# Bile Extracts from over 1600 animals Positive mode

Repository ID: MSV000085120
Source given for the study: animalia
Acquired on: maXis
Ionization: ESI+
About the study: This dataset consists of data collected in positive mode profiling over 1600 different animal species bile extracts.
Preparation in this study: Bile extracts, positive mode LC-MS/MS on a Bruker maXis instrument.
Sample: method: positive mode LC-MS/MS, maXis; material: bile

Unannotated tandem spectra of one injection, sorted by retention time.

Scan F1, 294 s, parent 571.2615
Mz 571.2623 Int 100
Mz 475.3340 Int 47
Mz 457.3257 Int 20
Mz 476.3380 Int 15
Mz 553.2435 Int 13
Mz 253.1942 Int 9
Mz 504.3147 Int 9
Mz 439.3133 Int 9
Mz 262.1103 Int 8
Mz 271.2074 Int 7
Mz 391.3011 Int 7
Mz 517.3196 Int 5
Mz 516.3259 Int 5
Mz 554.2642 Int 5
Mz 458.3314 Int 4
Mz 473.2939 Int 4
Mz 455.2715 Int 4
Mz 145.1060 Int 3
Mz 516.1822 Int 3
Mz 417.3383 Int 3
Mz 255.2061 Int 3
Mz 215.1798 Int 3
Mz 184.0745 Int 3
Mz 209.1293 Int 3
Mz 197.1361 Int 3
Mz 293.2151 Int 3
Mz 554.2297 Int 3
Mz 440.3189 Int 3

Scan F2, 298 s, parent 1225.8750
Mz 373.2720 Int 100
Mz 355.2615 Int 31
Mz 374.2751 Int 28
Mz 817.5857 Int 19
Mz 818.5836 Int 9
Mz 391.2834 Int 8
Mz 356.2654 Int 7
Mz 799.5751 Int 6
Mz 375.2780 Int 4
Mz 819.5937 Int 3
Mz 392.2834 Int 3
Mz 800.5759 Int 2

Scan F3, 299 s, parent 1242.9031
Mz 426.3190 Int 100
Mz 373.2720 Int 88
Mz 817.5828 Int 40
Mz 427.3244 Int 30
Mz 374.2762 Int 27
Mz 818.5880 Int 24
Mz 355.2617 Int 21
Mz 431.2754 Int 13
Mz 391.2828 Int 13
Mz 356.2682 Int 8
Mz 819.5908 Int 8
Mz 799.5742 Int 6
Mz 375.2762 Int 5
Mz 834.6116 Int 5
Mz 835.6160 Int 4
Mz 839.5544 Int 4
Mz 356.2322 Int 3
Mz 426.2225 Int 3
Mz 800.5758 Int 3
Mz 428.3105 Int 3
Mz 449.2857 Int 2
Mz 781.5550 Int 2
Mz 392.2895 Int 2
Mz 357.2677 Int 2
Mz 374.1777 Int 2
Mz 432.2769 Int 2

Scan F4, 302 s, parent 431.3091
Mz 413.3018 Int 100
Mz 253.1917 Int 81
Mz 145.1053 Int 75
Mz 411.2839 Int 74
Mz 213.1673 Int 69
Mz 199.1503 Int 67
Mz 159.1176 Int 66
Mz 414.2950 Int 64
Mz 119.0907 Int 52
Mz 227.1792 Int 50
Mz 211.1513 Int 42
Mz 413.2630 Int 41
Mz 95.0955 Int 38
Mz 133.1043 Int 38
Mz 105.0754 Int 37
Mz 254.1935 Int 37
Mz 215.1845 Int 35
Mz 131.0932 Int 32
Mz 226.1688 Int 30
Mz 305.2105 Int 30
Mz 255.2123 Int 30
Mz 160.1139 Int 30
Mz 143.0892 Int 29
Mz 249.1606 Int 29
Mz 146.1091 Int 29
Mz 241.2038 Int 28
Mz 162.1322 Int 28
Mz 157.1096 Int 27

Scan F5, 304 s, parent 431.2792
Mz 431.2777 Int 100
Mz 413.3044 Int 16
Mz 121.1027 Int 15
Mz 414.3069 Int 13
Mz 130.0497 Int 12
Mz 184.0745 Int 11
Mz 429.2303 Int 10
Mz 151.1199 Int 10
Mz 411.2982 Int 9
Mz 137.0440 Int 9
Mz 429.1812 Int 9
Mz 199.1340 Int 8
Mz 215.1793 Int 8
Mz 163.1220 Int 8
Mz 213.1643 Int 8
Mz 131.0843 Int 7
Mz 303.2344 Int 7
Mz 241.2084 Int 7
Mz 137.0992 Int 7
Mz 254.2083 Int 7
Mz 187.1512 Int 7
Mz 163.1769 Int 7
Mz 147.1168 Int 6
Mz 136.0651 Int 6
Mz 171.1133 Int 6
Mz 145.1030 Int 6
Mz 157.1072 Int 6
Mz 209.1377 Int 6

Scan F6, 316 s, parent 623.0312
Mz 540.0057 Int 100
Mz 623.0335 Int 97
Mz 477.9885 Int 42
Mz 558.0164 Int 35
Mz 475.9940 Int 29
Mz 455.9900 Int 25
Mz 393.9698 Int 24
Mz 415.9685 Int 16
Mz 413.9770 Int 16
Mz 331.9524 Int 13
Mz 351.9623 Int 12
Mz 541.0073 Int 11
Mz 457.9867 Int 7
Mz 353.9543 Int 6
Mz 395.9610 Int 6
Mz 289.9412 Int 6
Mz 478.9831 Int 6
Mz 329.9575 Int 5
Mz 291.9388 Int 5
Mz 352.9460 Int 4
Mz 559.0159 Int 4
Mz 333.9474 Int 4
Mz 204.9742 Int 4
Mz 274.9275 Int 4
Mz 494.0074 Int 4
Mz 309.9486 Int 4
Mz 287.9478 Int 4
Mz 373.9575 Int 4

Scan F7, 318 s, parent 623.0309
Mz 540.0042 Int 100
Mz 623.0330 Int 92
Mz 477.9892 Int 40
Mz 558.0165 Int 36
Mz 475.9934 Int 24
Mz 393.9699 Int 20
Mz 455.9852 Int 18
Mz 413.9761 Int 16
Mz 541.0042 Int 13
Mz 415.9733 Int 12
Mz 331.9529 Int 12
Mz 351.9579 Int 9
Mz 289.9432 Int 9
Mz 269.9350 Int 6
Mz 559.0218 Int 6
Mz 290.9281 Int 5
Mz 373.9588 Int 5
Mz 333.9511 Int 5
Mz 204.9732 Int 5
Mz 291.9373 Int 4
Mz 353.9586 Int 4
Mz 395.9644 Int 4
Mz 274.9307 Int 4
Mz 478.9850 Int 4
Mz 352.9362 Int 4
Mz 391.9659 Int 4
Mz 329.9614 Int 4
Mz 457.9699 Int 4

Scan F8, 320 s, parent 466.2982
Mz 184.0766 Int 100
Mz 395.2905 Int 23
Mz 126.0267 Int 20
Mz 466.2950 Int 18
Mz 149.1350 Int 14
Mz 104.1121 Int 13
Mz 177.1373 Int 11
Mz 341.2863 Int 11
Mz 201.1671 Int 11
Mz 323.2588 Int 10
Mz 175.1525 Int 10
Mz 107.0805 Int 10
Mz 253.1934 Int 9
Mz 159.1199 Int 8
Mz 396.2799 Int 8
Mz 211.1526 Int 8
Mz 213.1624 Int 8
Mz 255.2073 Int 8
Mz 285.2312 Int 8
Mz 184.0378 Int 7
Mz 177.1730 Int 7
Mz 143.0883 Int 7
Mz 222.0814 Int 7
Mz 341.2080 Int 7
Mz 161.1337 Int 7
Mz 199.1582 Int 7
Mz 203.1869 Int 7
Mz 229.1751 Int 6

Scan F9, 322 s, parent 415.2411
Mz 119.0885 Int 100
Mz 120.0937 Int 15
Mz 107.0870 Int 14
Mz 415.2461 Int 12
Mz 135.0824 Int 10
Mz 253.1902 Int 7
Mz 184.0728 Int 6
Mz 254.2061 Int 5
Mz 159.1143 Int 5
Mz 133.0693 Int 4
Mz 119.0590 Int 4
Mz 381.2800 Int 4
Mz 187.1478 Int 3
Mz 133.0454 Int 3
Mz 136.0644 Int 3
Mz 117.0554 Int 3
Mz 413.2234 Int 3
Mz 171.1197 Int 3
Mz 233.1634 Int 3
Mz 271.2105 Int 3
Mz 239.1845 Int 3
Mz 219.1362 Int 3
Mz 161.1314 Int 2
Mz 413.2869 Int 2
Mz 134.0684 Int 2
Mz 108.0895 Int 2
Mz 145.1031 Int 2
Mz 242.1186 Int 2

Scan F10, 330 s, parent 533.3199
Mz 462.2685 Int 100
Mz 337.2501 Int 71
Mz 399.3247 Int 50
Mz 184.0760 Int 47
Mz 463.2726 Int 40
Mz 140.0756 Int 34
Mz 208.0670 Int 31
Mz 401.3362 Int 28
Mz 319.2421 Int 26
Mz 227.1486 Int 24
Mz 126.0264 Int 23
Mz 104.1088 Int 23
Mz 383.3306 Int 22
Mz 384.3382 Int 17
Mz 338.2527 Int 16
Mz 147.1153 Int 16
Mz 381.3231 Int 16
Mz 417.2318 Int 16
Mz 135.1146 Int 14
Mz 209.1376 Int 14
Mz 199.1488 Int 13
Mz 159.1164 Int 13
Mz 175.1467 Int 12
Mz 417.3408 Int 12
Mz 185.1388 Int 12
Mz 401.2843 Int 11
Mz 145.1075 Int 11
Mz 464.2568 Int 11

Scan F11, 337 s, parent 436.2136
Mz 130.0523 Int 100
Mz 184.0758 Int 14
Mz 369.2784 Int 13
Mz 131.0578 Int 11
Mz 131.0869 Int 10
Mz 147.1225 Int 10
Mz 159.1159 Int 10
Mz 107.0801 Int 10
Mz 197.1349 Int 10
Mz 130.0138 Int 9
Mz 169.0968 Int 9
Mz 203.1123 Int 9
Mz 175.1459 Int 8
Mz 121.1057 Int 8
Mz 134.1017 Int 7
Mz 226.1616 Int 6
Mz 201.1693 Int 6
Mz 344.3098 Int 6
Mz 169.0764 Int 6
Mz 355.2617 Int 6
Mz 99.0233 Int 6
Mz 201.0616 Int 6
Mz 138.0212 Int 5
Mz 433.2242 Int 5
Mz 199.1572 Int 5
Mz 374.3198 Int 5
Mz 311.2412 Int 5
Mz 401.2040 Int 5

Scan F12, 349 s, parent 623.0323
Mz 540.0056 Int 100
Mz 623.0320 Int 99
Mz 477.9878 Int 39
Mz 558.0163 Int 32
Mz 393.9707 Int 22
Mz 455.9866 Int 21
Mz 475.9908 Int 19
Mz 413.9736 Int 15
Mz 415.9720 Int 15
Mz 331.9525 Int 14
Mz 541.0116 Int 10
Mz 351.9595 Int 9
Mz 289.9417 Int 6
Mz 184.0740 Int 6
Mz 333.9441 Int 6
Mz 457.9807 Int 6
Mz 395.9675 Int 6
Mz 373.9612 Int 5
Mz 291.9419 Int 5
Mz 290.9301 Int 4
Mz 477.9048 Int 4
Mz 478.9915 Int 4
Mz 494.0089 Int 4
Mz 204.9743 Int 4
Mz 559.0193 Int 4
Mz 287.9497 Int 4
Mz 349.9586 Int 4
Mz 352.9477 Int 4

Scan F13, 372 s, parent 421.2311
Mz 421.2270 Int 100
Mz 321.1464 Int 83
Mz 146.9822 Int 61
Mz 221.0520 Int 61
Mz 184.0741 Int 36
Mz 203.0484 Int 25
Mz 321.0891 Int 18
Mz 419.2791 Int 11
Mz 322.1484 Int 11
Mz 109.1113 Int 10
Mz 141.0953 Int 9
Mz 182.0798 Int 8
Mz 124.9991 Int 8
Mz 419.2456 Int 7
Mz 184.0187 Int 7
Mz 392.3321 Int 6
Mz 394.2859 Int 6
Mz 133.1008 Int 6
Mz 203.1825 Int 6
Mz 331.2710 Int 6
Mz 179.1401 Int 6
Mz 159.1100 Int 6
Mz 109.0727 Int 5
Mz 136.0907 Int 5
Mz 369.2393 Int 5

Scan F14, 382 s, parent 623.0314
Mz 540.0060 Int 100
Mz 623.0311 Int 96
Mz 477.9924 Int 40
Mz 558.0152 Int 36
Mz 475.9917 Int 27
Mz 455.9845 Int 21
Mz 393.9677 Int 20
Mz 413.9733 Int 20
Mz 184.0730 Int 19
Mz 415.9688 Int 14
Mz 331.9519 Int 13
Mz 351.9625 Int 12
Mz 541.0148 Int 10
Mz 289.9435 Int 10
Mz 457.9803 Int 8
Mz 290.9319 Int 7
Mz 125.9961 Int 7
Mz 353.9552 Int 7
Mz 329.9549 Int 6
Mz 478.9822 Int 6
Mz 287.9464 Int 6
Mz 267.9411 Int 5
Mz 269.9341 Int 5
Mz 395.9621 Int 5
Mz 248.9813 Int 5
Mz 291.9423 Int 5
Mz 311.9472 Int 5
Mz 204.9772 Int 4

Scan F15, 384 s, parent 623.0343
Mz 623.0332 Int 100
Mz 540.0077 Int 94
Mz 477.9891 Int 40
Mz 558.0200 Int 33
Mz 475.9954 Int 26
Mz 393.9676 Int 21
Mz 455.9884 Int 20
Mz 184.0763 Int 18
Mz 415.9734 Int 16
Mz 413.9760 Int 15
Mz 541.0087 Int 14
Mz 331.9584 Int 12
Mz 289.9433 Int 10
Mz 351.9597 Int 9
Mz 478.9830 Int 8
Mz 457.9823 Int 8
Mz 269.9372 Int 6
Mz 353.9502 Int 6
Mz 291.9420 Int 5
Mz 290.9293 Int 5
Mz 247.9334 Int 5
Mz 311.9438 Int 5
Mz 354.9449 Int 5
Mz 494.0091 Int 5
Mz 287.9490 Int 4
Mz 373.9589 Int 4
Mz 411.9847 Int 4
Mz 267.9426 Int 4

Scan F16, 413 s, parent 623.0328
Mz 540.0067 Int 100
Mz 623.0306 Int 99
Mz 477.9873 Int 40
Mz 558.0193 Int 32
Mz 475.9923 Int 24
Mz 455.9846 Int 22
Mz 393.9660 Int 21
Mz 331.9572 Int 14
Mz 413.9770 Int 14
Mz 415.9743 Int 11
Mz 541.0068 Int 9
Mz 351.9560 Int 9
Mz 289.9394 Int 8
Mz 184.0765 Int 7
Mz 245.9404 Int 7
Mz 353.9590 Int 6
Mz 125.9941 Int 6
Mz 329.9493 Int 6
Mz 478.9804 Int 6
Mz 347.1989 Int 6
Mz 333.9466 Int 6
Mz 395.9649 Int 5
Mz 457.9817 Int 5
Mz 341.1818 Int 5
Mz 290.9251 Int 4
Mz 248.9797 Int 4
Mz 247.9357 Int 4
Mz 373.9632 Int 4

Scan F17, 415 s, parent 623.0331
Mz 623.0325 Int 100
Mz 540.0056 Int 100
Mz 477.9889 Int 36
Mz 558.0183 Int 33
Mz 475.9930 Int 25
Mz 393.9698 Int 23
Mz 455.9892 Int 16
Mz 415.9717 Int 15
Mz 413.9751 Int 12
Mz 331.9529 Int 12
Mz 541.0121 Int 11
Mz 353.9508 Int 8
Mz 351.9576 Int 7
Mz 289.9466 Int 7
Mz 457.9815 Int 7
Mz 391.9706 Int 7
Mz 333.9460 Int 6
Mz 287.9467 Int 5
Mz 245.9421 Int 5
Mz 416.9511 Int 5
Mz 329.9541 Int 5
Mz 478.9964 Int 5
Mz 477.8856 Int 5
Mz 290.9253 Int 5
Mz 247.9325 Int 5
Mz 269.9354 Int 5
Mz 394.9800 Int 4
Mz 373.9591 Int 4

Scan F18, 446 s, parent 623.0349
Mz 623.0329 Int 100
Mz 540.0043 Int 96
Mz 477.9875 Int 41
Mz 558.0124 Int 38
Mz 455.9855 Int 24
Mz 475.9911 Int 24
Mz 393.9691 Int 23
Mz 415.9696 Int 14
Mz 413.9774 Int 12
Mz 541.0080 Int 11
Mz 331.9537 Int 10
Mz 269.9348 Int 8
Mz 289.9444 Int 7
Mz 353.9609 Int 7
Mz 351.9526 Int 7
Mz 291.9316 Int 6
Mz 287.9485 Int 5
Mz 333.9456 Int 5
Mz 559.0223 Int 5
Mz 274.9351 Int 5
Mz 395.9700 Int 5
Mz 391.9765 Int 5
Mz 411.9756 Int 5
Mz 311.9462 Int 5
Mz 352.9489 Int 5
Mz 373.9636 Int 5
Mz 457.9852 Int 5
Mz 309.9500 Int 4

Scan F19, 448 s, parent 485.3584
Mz 485.3586 Int 100
Mz 184.0800 Int 6
Mz 465.2151 Int 3
Mz 443.3154 Int 3
Mz 483.3944 Int 2
Mz 413.2584 Int 2
Mz 369.3229 Int 2
Mz 203.0863 Int 2
Mz 382.3353 Int 2
Mz 219.0694 Int 2
Mz 483.3416 Int 2
Mz 483.2450 Int 2
Mz 140.0417 Int 1
Mz 405.1815 Int 1
Mz 330.2484 Int 1

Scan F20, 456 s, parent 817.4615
Mz 204.0875 Int 100
Mz 184.0753 Int 53
Mz 186.0784 Int 36
Mz 407.1649 Int 11
Mz 205.0900 Int 8
Mz 366.1381 Int 8
Mz 264.2674 Int 8
Mz 144.0685 Int 7
Mz 126.0571 Int 7
Mz 520.5000 Int 7
Mz 138.0599 Int 7
Mz 168.0658 Int 4
Mz 521.5125 Int 3
Mz 185.0753 Int 3
Mz 222.0991 Int 3
Mz 408.1625 Int 2
Mz 187.0785 Int 2

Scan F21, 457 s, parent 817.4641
Mz 204.0882 Int 100
Mz 184.0745 Int 73
Mz 186.0764 Int 42
Mz 264.2683 Int 13
Mz 205.0908 Int 13
Mz 407.1647 Int 11
Mz 520.5089 Int 10
Mz 126.0563 Int 9
Mz 144.0690 Int 9
Mz 138.0579 Int 8
Mz 366.1398 Int 5
Mz 168.0692 Int 5
Mz 187.0823 Int 4
Mz 185.0714 Int 4
Mz 265.2744 Int 4
Mz 521.5043 Int 3
Mz 222.0939 Int 3
Mz 206.0956 Int 2
Mz 502.4943 Int 2

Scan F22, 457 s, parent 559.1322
Mz 559.1316 Int 100
Mz 357.0661 Int 6
Mz 265.2738 Int 5
Mz 114.0645 Int 5
Mz 361.0321 Int 5
Mz 287.0089 Int 4
Mz 557.0016 Int 4
Mz 165.9968 Int 4
Mz 266.0410 Int 4
Mz 409.3470 Int 4

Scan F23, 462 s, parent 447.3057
Mz 447.3058 Int 100
Mz 415.2802 Int 42
Mz 445.2755 Int 16
Mz 417.2900 Int 11
Mz 184.0553 Int 10
Mz 445.3203 Int 9
Mz 251.1575 Int 8
Mz 416.2827 Int 7
Mz 352.3994 Int 7
Mz 242.1644 Int 7
Mz 184.0807 Int 7
Mz 107.0854 Int 6
Mz 388.2784 Int 6
Mz 166.1045 Int 5
Mz 162.0948 Int 5
Mz 167.1088 Int 5
Mz 341.2044 Int 5
Mz 107.0213 Int 5

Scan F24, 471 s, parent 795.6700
Mz 409.3287 Int 100
Mz 184.0742 Int 66
Mz 410.3323 Int 23
Mz 407.3131 Int 7
Mz 411.3343 Int 5
Mz 409.2400 Int 3
Mz 410.2422 Int 2
Mz 185.0750 Int 2
Mz 226.9492 Int 2

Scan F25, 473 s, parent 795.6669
Mz 184.0749 Int 100
Mz 409.3271 Int 17
Mz 185.0747 Int 12
Mz 186.0738 Int 4
Mz 410.3387 Int 4
Mz 200.9590 Int 3
Mz 793.4850 Int 3
Mz 407.3153 Int 3
Mz 778.5139 Int 3
Mz 124.9909 Int 2
Mz 408.3095 Int 2
Mz 410.2878 Int 2
Mz 196.0690 Int 2
Mz 431.3760 Int 2
Mz 450.3243 Int 2
Mz 203.0611 Int 2
Mz 611.5116 Int 2
Mz 231.1284 Int 2
Mz 466.2729 Int 2
Mz 439.2745 Int 2
Mz 204.0826 Int 2
Mz 274.1104 Int 2

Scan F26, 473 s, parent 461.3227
Mz 461.3237 Int 100
Mz 429.2933 Int 24
Mz 429.2512 Int 12
Mz 430.2969 Int 8
Mz 361.2355 Int 7
Mz 361.2774 Int 6
Mz 431.3113 Int 6
Mz 178.0974 Int 6
Mz 147.1153 Int 5
Mz 109.1065 Int 4
Mz 397.2527 Int 4

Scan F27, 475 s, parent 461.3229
Mz 429.2936 Int 100
Mz 346.2123 Int 42
Mz 200.9451 Int 35
Mz 383.2625 Int 35
Mz 384.2616 Int 33
Mz 184.0785 Int 32
Mz 415.2979 Int 31
Mz 430.3091 Int 30
Mz 431.3240 Int 28
Mz 432.3009 Int 27
Mz 279.1951 Int 26
Mz 459.2928 Int 26
Mz 395.3098 Int 26
Mz 417.3005 Int 26
Mz 241.1851 Int 24
Mz 371.2243 Int 21
Mz 170.0812 Int 21
Mz 194.9966 Int 21

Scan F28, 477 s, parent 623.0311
Mz 540.0064 Int 100
Mz 623.0325 Int 96
Mz 477.9918 Int 41
Mz 558.0198 Int 40
Mz 393.9682 Int 25
Mz 455.9781 Int 24
Mz 475.9952 Int 20
Mz 541.0071 Int 17
Mz 331.9535 Int 15
Mz 415.9764 Int 14
Mz 289.9446 Int 13
Mz 413.9750 Int 12
Mz 351.9579 Int 11
Mz 353.9565 Int 10
Mz 287.9505 Int 9
Mz 391.9725 Int 8
Mz 457.9843 Int 7
Mz 373.9652 Int 7
Mz 395.9694 Int 7
Mz 168.0019 Int 6
Mz 478.9824 Int 6
Mz 290.9297 Int 6
Mz 269.9376 Int 6
Mz 349.9722 Int 5
Mz 292.9306 Int 5
Mz 184.0745 Int 5
Mz 291.9349 Int 5
Mz 290.0044 Int 4

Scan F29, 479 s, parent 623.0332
Mz 540.0071 Int 100
Mz 623.0332 Int 88
Mz 477.9893 Int 43
Mz 558.0183 Int 31
Mz 393.9620 Int 22
Mz 475.9913 Int 22
Mz 415.9729 Int 20
Mz 331.9582 Int 18
Mz 540.9990 Int 15
Mz 413.9701 Int 15
Mz 455.9803 Int 14
Mz 351.9660 Int 12
Mz 457.9687 Int 9
Mz 287.9465 Int 7
Mz 373.9642 Int 7
Mz 168.0077 Int 7
Mz 274.9346 Int 7
Mz 351.9411 Int 6
Mz 289.9319 Int 6
Mz 354.9424 Int 6
Mz 478.9811 Int 5
Mz 269.9293 Int 5
Mz 329.9510 Int 5
Mz 184.0771 Int 5
Mz 396.9519 Int 5
Mz 391.9714 Int 5
Mz 395.9739 Int 4
Mz 414.9808 Int 4

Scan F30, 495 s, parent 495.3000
Mz 495.2971 Int 100
Mz 184.0732 Int 9
Mz 270.2896 Int 8
Mz 270.3088 Int 8
Mz 252.8808 Int 7
Mz 133.1103 Int 7
Mz 184.8735 Int 6
Mz 158.9603 Int 6
Mz 268.3085 Int 6
Mz 478.2482 Int 6
Mz 158.9863 Int 6
Mz 493.3459 Int 6
Mz 224.8963 Int 5

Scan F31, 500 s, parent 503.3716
Mz 503.3660 Int 100
Mz 471.3445 Int 13
Mz 184.8953 Int 11
Mz 441.3344 Int 5
Mz 97.1042 Int 5
Mz 250.8704 Int 5
Mz 293.2155 Int 5
Mz 252.8376 Int 4

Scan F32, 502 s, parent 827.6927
Mz 184.0741 Int 100
Mz 425.3356 Int 42
Mz 426.3359 Int 14
Mz 425.2734 Int 8
Mz 226.9546 Int 5
Mz 186.0803 Int 3
Mz 185.0783 Int 3
Mz 216.9160 Int 3
Mz 466.3604 Int 3
Mz 807.5757 Int 3
Mz 757.5633 Int 2
Mz 158.9679 Int 2
Mz 239.0084 Int 2
Mz 647.5026 Int 2
Mz 646.5098 Int 2

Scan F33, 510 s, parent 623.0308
Mz 540.0080 Int 100
Mz 623.0310 Int 93
Mz 477.9836 Int 43
Mz 558.0099 Int 29
Mz 475.9917 Int 26
Mz 393.9720 Int 25
Mz 455.9831 Int 22
Mz 541.0112 Int 16
Mz 413.9734 Int 15
Mz 331.9596 Int 11
Mz 351.9613 Int 10
Mz 290.9301 Int 9
Mz 395.9680 Int 9
Mz 457.9814 Int 9
Mz 289.9378 Int 8
Mz 212.9197 Int 8
Mz 415.9705 Int 8
Mz 478.9902 Int 8
Mz 245.9379 Int 8
Mz 287.9463 Int 7
Mz 496.0003 Int 7
Mz 329.9480 Int 7
Mz 559.0160 Int 7
Mz 168.0066 Int 6
Mz 309.9654 Int 6
Mz 349.9652 Int 6
Mz 475.9371 Int 6
Mz 373.9597 Int 6

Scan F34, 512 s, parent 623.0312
Mz 623.0369 Int 100
Mz 540.0058 Int 84
Mz 477.9883 Int 43
Mz 558.0178 Int 38
Mz 393.9692 Int 30
Mz 475.9958 Int 29
Mz 413.9743 Int 24
Mz 415.9628 Int 17
Mz 455.9723 Int 15
Mz 331.9520 Int 14
Mz 541.0078 Int 12
Mz 457.9864 Int 8
Mz 352.9425 Int 8
Mz 287.9459 Int 7
Mz 311.9449 Int 6
Mz 290.9290 Int 6
Mz 291.9337 Int 6
Mz 411.9818 Int 6
Mz 559.0163 Int 6
Mz 395.9587 Int 6
Mz 478.9718 Int 6
Mz 158.9708 Int 6
Mz 351.9643 Int 6
Mz 373.9556 Int 5
Mz 309.9426 Int 5
Mz 212.9178 Int 5
Mz 333.9493 Int 5
Mz 416.9752 Int 5

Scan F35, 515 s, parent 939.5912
Mz 939.6003 Int 100
Mz 226.9531 Int 5
Mz 184.0714 Int 4
Mz 937.5795 Int 3
Mz 301.1892 Int 2
Mz 336.9234 Int 2
Mz 362.9445 Int 1
Mz 200.9552 Int 1
Mz 336.9041 Int 1
Mz 754.5757 Int 1
Mz 746.5557 Int 1
Mz 934.4867 Int 1
Mz 158.9593 Int 1
Mz 594.1353 Int 1
Mz 236.2359 Int 1
Mz 112.0541 Int 1
Mz 622.4893 Int 1
Mz 128.9560 Int 1

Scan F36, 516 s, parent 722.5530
Mz 722.5555 Int 100
Mz 184.0732 Int 2
Mz 542.4898 Int 1
Mz 560.5024 Int 1
Mz 260.2423 Int 1
Mz 200.9624 Int 1

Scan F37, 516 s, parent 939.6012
Mz 939.5980 Int 100
Mz 226.9529 Int 9
Mz 722.5488 Int 5
Mz 184.0754 Int 4
Mz 158.9686 Int 3
Mz 396.9485 Int 3
Mz 134.9942 Int 3
Mz 294.9408 Int 3
Mz 184.0295 Int 3
Mz 430.9114 Int 3
Mz 937.5336 Int 3
Mz 219.1716 Int 3
Mz 352.7433 Int 2
Mz 363.9356 Int 2
Mz 723.5606 Int 2
Mz 725.5732 Int 2
Mz 216.9247 Int 2
Mz 234.9062 Int 2
Mz 435.3467 Int 2

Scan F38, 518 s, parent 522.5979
Mz 522.5958 Int 100
Mz 270.3182 Int 7
Mz 264.2616 Int 5
Mz 265.2767 Int 5
Mz 184.0728 Int 5
Mz 298.3374 Int 4
Mz 184.8885 Int 4
Mz 282.2763 Int 3
Mz 252.8799 Int 3
Mz 298.3642 Int 3
Mz 296.3405 Int 3
Mz 519.4012 Int 3
Mz 252.2720 Int 2
Mz 268.3039 Int 2
Mz 236.2379 Int 2
Mz 234.9319 Int 2
Mz 273.1479 Int 2

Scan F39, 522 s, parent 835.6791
Mz 184.0738 Int 100
Mz 226.9530 Int 37
Mz 652.6108 Int 13
Mz 776.5849 Int 12
Mz 185.0579 Int 12
Mz 158.9657 Int 10
Mz 835.6791 Int 9
Mz 653.5845 Int 8
Mz 184.0342 Int 7
Mz 560.2571 Int 7
Mz 654.6266 Int 7
Mz 146.9781 Int 7
Mz 777.5964 Int 7
Mz 652.5697 Int 6
Mz 216.9315 Int 6
Mz 775.5056 Int 6
Mz 200.9595 Int 6
Mz 654.5985 Int 6
Mz 107.9665 Int 6
Mz 200.9381 Int 6
Mz 516.4668 Int 6
Mz 768.5329 Int 5
Mz 299.0458 Int 5
Mz 651.4492 Int 5
Mz 120.9580 Int 5
Mz 430.9147 Int 5
Mz 777.5268 Int 5
Mz 833.5568 Int 5

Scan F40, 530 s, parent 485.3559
Mz 455.3499 Int 100
Mz 485.3595 Int 92
Mz 456.3401 Int 40
Mz 184.8687 Int 20
Mz 158.9660 Int 12
Mz 455.2577 Int 11
Mz 132.9901 Int 10

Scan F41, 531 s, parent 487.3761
Mz 487.3721 Int 100
Mz 455.3464 Int 83
Mz 456.3507 Int 22
Mz 158.9613 Int 6
Mz 485.3651 Int 5
Mz 485.3405 Int 4
Mz 473.3694 Int 4
Mz 226.9521 Int 4
Mz 456.1639 Int 3
Mz 447.3346 Int 3
Mz 275.1560 Int 3
Mz 327.2567 Int 3
Mz 216.9113 Int 2
Mz 353.7769 Int 2
Mz 456.2721 Int 2

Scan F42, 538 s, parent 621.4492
Mz 540.0006 Int 100
Mz 621.4474 Int 70
Mz 477.9893 Int 61
Mz 558.0209 Int 41
Mz 475.9927 Int 32
Mz 455.9810 Int 29
Mz 226.9545 Int 23
Mz 413.9658 Int 23
Mz 619.4661 Int 23
Mz 415.9724 Int 23
Mz 393.9686 Int 19
Mz 331.9507 Int 18
Mz 468.3567 Int 17
Mz 216.9245 Int 17
Mz 291.9375 Int 16
Mz 469.3557 Int 13
Mz 351.9547 Int 13
Mz 540.9971 Int 12
Mz 167.9988 Int 12
Mz 395.9434 Int 10
Mz 478.9726 Int 10
Mz 289.9424 Int 10
Mz 457.9551 Int 10
Mz 618.3948 Int 9
Mz 353.9608 Int 9
Mz 457.9855 Int 9
Mz 287.9534 Int 9
Mz 290.9290 Int 8

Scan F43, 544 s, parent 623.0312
Mz 540.0021 Int 100
Mz 623.0394 Int 84
Mz 477.9890 Int 45
Mz 393.9722 Int 31
Mz 475.9967 Int 30
Mz 226.9529 Int 29
Mz 558.0124 Int 28
Mz 455.9939 Int 25
Mz 413.9712 Int 23
Mz 158.9668 Int 20
Mz 216.9276 Int 18
Mz 349.9611 Int 13
Mz 457.9812 Int 13
Mz 331.9490 Int 12
Mz 415.9633 Int 12
Mz 269.9485 Int 12
Mz 371.9719 Int 12
Mz 353.9419 Int 11
Mz 621.4645 Int 10
Mz 332.9482 Int 9
Mz 340.3380 Int 9
Mz 478.9739 Int 9
Mz 415.9282 Int 9
Mz 312.2982 Int 9
Mz 353.8198 Int 8
Mz 329.9440 Int 8
Mz 204.9698 Int 8
Mz 395.9800 Int 8

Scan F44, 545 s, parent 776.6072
Mz 776.5999 Int 100
Mz 200.9532 Int 24
Mz 184.0758 Int 16
Mz 226.9487 Int 8
Mz 260.2390 Int 5
Mz 158.9673 Int 5
Mz 404.8967 Int 5
Mz 300.8997 Int 4
Mz 773.5809 Int 4
Mz 336.8731 Int 3
Mz 243.9451 Int 3
Mz 709.5618 Int 3
Mz 432.7578 Int 3
Mz 774.5397 Int 3
Mz 368.8743 Int 3
Mz 218.9246 Int 3
Mz 404.7916 Int 3
Mz 711.5181 Int 3
Mz 528.4459 Int 3
Mz 336.9267 Int 2
Mz 453.2622 Int 2
Mz 98.9901 Int 2
Mz 378.9283 Int 2
Mz 430.9077 Int 2
Mz 303.2177 Int 2
Mz 411.3158 Int 2
Mz 366.8817 Int 2
Mz 232.9176 Int 2

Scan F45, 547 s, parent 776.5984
Mz 776.6005 Int 100
Mz 184.0742 Int 20
Mz 200.9544 Int 16
Mz 226.9539 Int 6
Mz 336.9272 Int 3
Mz 243.9445 Int 3
Mz 653.4750 Int 3
Mz 774.5230 Int 2
Mz 184.0405 Int 2
Mz 540.8655 Int 2
Mz 336.9015 Int 2
Mz 337.9075 Int 2
Mz 378.9305 Int 2
Mz 260.9254 Int 2
Mz 135.1191 Int 2
Mz 369.3314 Int 2
Mz 773.5728 Int 2
Mz 310.9141 Int 2
Mz 124.9925 Int 2
Mz 176.0660 Int 2
Mz 379.8222 Int 2
Mz 156.9881 Int 2
Mz 185.0911 Int 2
Mz 596.5380 Int 2

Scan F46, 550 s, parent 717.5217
Mz 717.5225 Int 100
Mz 715.5469 Int 28
Mz 349.1909 Int 23
Mz 715.4244 Int 9
Mz 714.4686 Int 8
Mz 184.0843 Int 7
Mz 405.2162 Int 7
Mz 377.2409 Int 6
Mz 714.5440 Int 6
Mz 300.9442 Int 6
Mz 644.4540 Int 6
Mz 369.1601 Int 5
Mz 405.1752 Int 5
Mz 294.9571 Int 5
Mz 519.4598 Int 5
Mz 131.0894 Int 5
Mz 217.1528 Int 5
Mz 335.1554 Int 5
Mz 226.9499 Int 5
Mz 370.3047 Int 5
Mz 482.3224 Int 4
Mz 177.0921 Int 4
Mz 373.2989 Int 4
Mz 638.5377 Int 4

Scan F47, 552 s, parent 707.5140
Mz 707.5193 Int 100
Mz 705.5185 Int 20
Mz 367.2200 Int 11
Mz 704.4982 Int 8
Mz 341.3005 Int 5
Mz 368.2369 Int 5
Mz 703.5100 Int 4
Mz 423.2542 Int 4
Mz 259.2492 Int 3
Mz 704.6484 Int 3
Mz 184.0780 Int 3
Mz 397.2298 Int 3
Mz 703.4399 Int 2
Mz 364.2171 Int 2
Mz 339.2042 Int 2
Mz 267.1095 Int 2
Mz 324.1878 Int 2
Mz 224.1409 Int 2
Mz 420.2339 Int 2
Mz 236.2089 Int 2
Mz 271.8626 Int 2
Mz 337.0916 Int 2
Mz 330.2480 Int 2
Mz 363.1665 Int 2
Mz 198.0560 Int 2
Mz 367.1829 Int 2
Mz 365.2208 Int 2
Mz 184.8868 Int 2

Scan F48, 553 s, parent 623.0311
Mz 540.0044 Int 100
Mz 623.0307 Int 84
Mz 477.9888 Int 35
Mz 558.0147 Int 29
Mz 413.9735 Int 28
Mz 475.9880 Int 23
Mz 393.9611 Int 20
Mz 455.9857 Int 19
Mz 351.9579 Int 17
Mz 289.9419 Int 16
Mz 621.5033 Int 15
Mz 541.0119 Int 14
Mz 415.9702 Int 14
Mz 331.9510 Int 12
Mz 353.9556 Int 11
Mz 557.9515 Int 10
Mz 267.9462 Int 8
Mz 311.9938 Int 8
Mz 309.9323 Int 8
Mz 287.9453 Int 8
Mz 542.0018 Int 7
Mz 559.0060 Int 7
Mz 226.9706 Int 7
Mz 476.9944 Int 7
Mz 478.9969 Int 7
Mz 291.9381 Int 7
Mz 340.3634 Int 6
Mz 495.9951 Int 6

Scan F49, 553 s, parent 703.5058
Mz 701.5204 Int 100
Mz 363.2162 Int 55
Mz 367.2267 Int 50
Mz 226.9511 Int 31
Mz 341.3052 Int 31
Mz 349.1930 Int 27
Mz 184.0814 Int 26
Mz 259.2549 Int 26
Mz 700.5024 Int 21
Mz 363.1820 Int 21
Mz 339.2891 Int 20
Mz 591.4423 Int 19
Mz 368.2420 Int 17
Mz 421.2834 Int 17
Mz 364.1921 Int 17
Mz 635.4580 Int 16
Mz 335.2036 Int 16
Mz 341.2766 Int 16
Mz 364.2451 Int 15
Mz 683.5258 Int 14
Mz 684.5340 Int 14
Mz 419.2505 Int 14
Mz 243.9568 Int 14
Mz 574.5020 Int 13
Mz 158.9706 Int 13
Mz 129.0638 Int 13
Mz 173.1373 Int 13
Mz 700.4119 Int 12

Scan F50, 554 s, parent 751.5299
Mz 751.5267 Int 100
Mz 184.0742 Int 6
Mz 749.5524 Int 2
Mz 236.2386 Int 2
Mz 383.2405 Int 1
Mz 226.9482 Int 1
Mz 749.4484 Int 1
Mz 385.2467 Int 1
Mz 184.0369 Int 1
Mz 748.5693 Int 1
Mz 561.4622 Int 1
Mz 603.4086 Int 1
Mz 721.5325 Int 1
Mz 383.1754 Int 1
Mz 415.2426 Int 1
Mz 381.1604 Int 1
Mz 365.1884 Int 1
Mz 176.0803 Int 1
Mz 349.2244 Int 1
Mz 614.3879 Int 1
Mz 183.0488 Int 1
Mz 226.9270 Int 1
Mz 421.3105 Int 1

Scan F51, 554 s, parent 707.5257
Mz 707.5221 Int 100
Mz 705.5129 Int 16
Mz 367.2211 Int 16
Mz 341.2840 Int 6
Mz 704.4993 Int 6
Mz 423.2488 Int 5
Mz 367.1550 Int 3
Mz 184.0717 Int 3
Mz 368.2371 Int 3
Mz 138.0312 Int 2
Mz 349.2068 Int 2
Mz 424.2382 Int 2
Mz 153.0538 Int 2
Mz 342.3105 Int 2
Mz 397.2292 Int 2
Mz 449.2856 Int 2
Mz 703.4818 Int 2
Mz 167.0605 Int 2
Mz 247.2152 Int 2
Mz 337.1132 Int 2
Mz 146.9904 Int 2
Mz 321.2003 Int 2
Mz 705.3215 Int 2
Mz 265.1843 Int 1
Mz 384.3428 Int 1
Mz 437.1971 Int 1
Mz 472.2873 Int 1
Mz 242.1094 Int 1
